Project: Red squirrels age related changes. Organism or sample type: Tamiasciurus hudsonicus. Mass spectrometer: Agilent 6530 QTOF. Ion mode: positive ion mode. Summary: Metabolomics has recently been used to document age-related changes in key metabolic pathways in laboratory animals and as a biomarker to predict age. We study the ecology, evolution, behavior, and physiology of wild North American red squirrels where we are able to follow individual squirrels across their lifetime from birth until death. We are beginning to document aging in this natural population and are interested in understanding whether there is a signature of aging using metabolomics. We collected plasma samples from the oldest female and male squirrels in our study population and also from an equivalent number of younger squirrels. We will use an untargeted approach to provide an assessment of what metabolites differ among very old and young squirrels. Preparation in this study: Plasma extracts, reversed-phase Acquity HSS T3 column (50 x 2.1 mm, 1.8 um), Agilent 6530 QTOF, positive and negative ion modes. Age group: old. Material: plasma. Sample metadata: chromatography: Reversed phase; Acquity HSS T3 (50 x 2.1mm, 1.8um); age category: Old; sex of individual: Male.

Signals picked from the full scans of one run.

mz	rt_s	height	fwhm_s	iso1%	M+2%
688.618	1615	3.8e3	5	-	-
667.628	1615	2.8e3	5	-	-
925.795	1615	7.0e3	36	-	-
922.764	1616	3.8e3	37	-	-
924.798	1617	1.0e4	48	-	-
800.654	1617	8.7e3	9	70	-
133.930	1617	4.5e3	168	-	-
969.741	1617	3.2e3	20	-	-
909.550	1618	5.1e3	67	-	-
737.569	1618	3.1e3	9	59	30
895.727	1618	2.9e3	4	-	-
833.714	1619	2.9e3	4	-	-
953.755	1619	4.7e3	43	-	-
926.801	1619	4.1e3	11	-	-
877.733	1621	9.5e3	75	-	-
839.694	1621	5.9e3	9	-	-
167.067	1621	2.9e3	9	-	-
811.616	1621	2.8e3	31	-	-
790.681	1622	6.0e3	25	-	-
910.762	1622	5.8e3	4	60	-
851.708	1622	3.1e3	36	-	-
850.690	1622	3.0e3	6	-	-
810.604	1622	2.8e3	50	-	-
954.763	1622	3.0e3	39	-	-
949.726	1623	4.3e3	12	-	-
910.552	1623	2.8e3	17	-	-
789.677	1623	6.6e3	6	-	-
876.731	1624	1.3e4	72	-	-
719.563	1624	3.6e3	15	60	-
601.342	1624	4.5e3	7	41	24
758.222	1625	2.9e3	6	67	76
910.747	1625	5.4e3	15	-	-
763.180	1625	3.9e3	6	69	55
330.250	1625	3.2e3	8	45	-
603.535	1626	1.5e4	8	40	-
638.572	1626	8.5e3	7	52	14
885.551	1626	3.8e3	80	-	-
339.289	1626	3.0e3	7	28	-
666.610	1626	5.8e3	8	-	-
693.546	1626	3.7e3	8	-	-
950.744	1627	2.8e3	11	-	-
667.533	1628	1.9e4	7	44	-
721.575	1628	1.0e4	9	54	17
891.738	1628	6.6e3	61	-	-
889.728	1628	4.0e3	42	71	-
911.758	1628	3.3e3	15	-	-
608.999	1629	2.9e3	168	-	-
892.741	1630	4.0e3	47	-	-
420.319	1631	4.5e3	9	60	-
823.669	1631	1.1e4	8	58	26
925.780	1632	5.7e3	26	-	-
741.553	1632	2.8e3	14	-	-
815.697	1633	6.1e3	10	62	-
143.031	1634	3.8e3	173	-	-
933.729	1635	6.3e3	40	70	-
174.957	1638	8.7e3	167	-	-
931.772	1638	3.5e3	5	-	-
827.708	1639	1.2e4	44	57	22
867.708	1640	8.1e3	10	41	-
866.724	1641	1.7e4	37	-	-
911.743	1642	3.3e3	24	-	-
868.715	1642	3.1e3	10	-	-
909.724	1644	9.6e3	37	63	-
951.741	1644	3.5e3	51	-	-
860.769	1644	3.3e3	61	-	-
900.776	1645	5.3e3	5	-	-
601.518	1646	4.5e3	31	45	-
167.068	1646	2.9e3	23	-	-
595.471	1646	5.0e3	31	-	-
845.665	1646	3.8e3	33	-	-
834.679	1647	5.9e3	9	63	-
864.648	1647	5.4e3	8	-	-
654.641	1648	3.8e3	8	47	-
676.622	1648	4.4e3	7	55	18
892.717	1651	4.9e3	10	-	-
573.431	1653	5.5e3	8	45	-
669.551	1654	8.2e3	12	49	-
604.604	1655	1.9e4	7	45	12
695.695	1655	4.8e3	9	53	-
667.668	1655	2.8e3	7	50	-
158.012	1657	2.9e3	116	-	-
868.688	1658	8.0e3	12	63	-
759.565	1659	5.1e3	25	-	-
167.067	1662	2.8e3	20	-	-
787.614	1663	4.0e3	58	-	-
741.559	1663	3.2e3	15	60	-
915.711	1664	6.7e3	43	-	-
182.970	1667	5.2e3	22	-	-
671.601	1667	1.9e4	7	32	13
916.716	1667	4.9e3	41	-	-
630.620	1668	1.2e4	7	50	14
877.744	1668	4.8e3	17	-	-
884.778	1671	3.8e3	4	-	-
786.610	1671	3.5e3	5	-	-
802.668	1672	3.1e3	16	-	-
965.726	1674	2.8e3	74	-	-
911.616	1677	3.6e3	7	-	-
427.327	1678	9.5e3	10	52	-
955.772	1679	4.4e3	5	-	-
910.630	1679	4.3e3	2	80	-
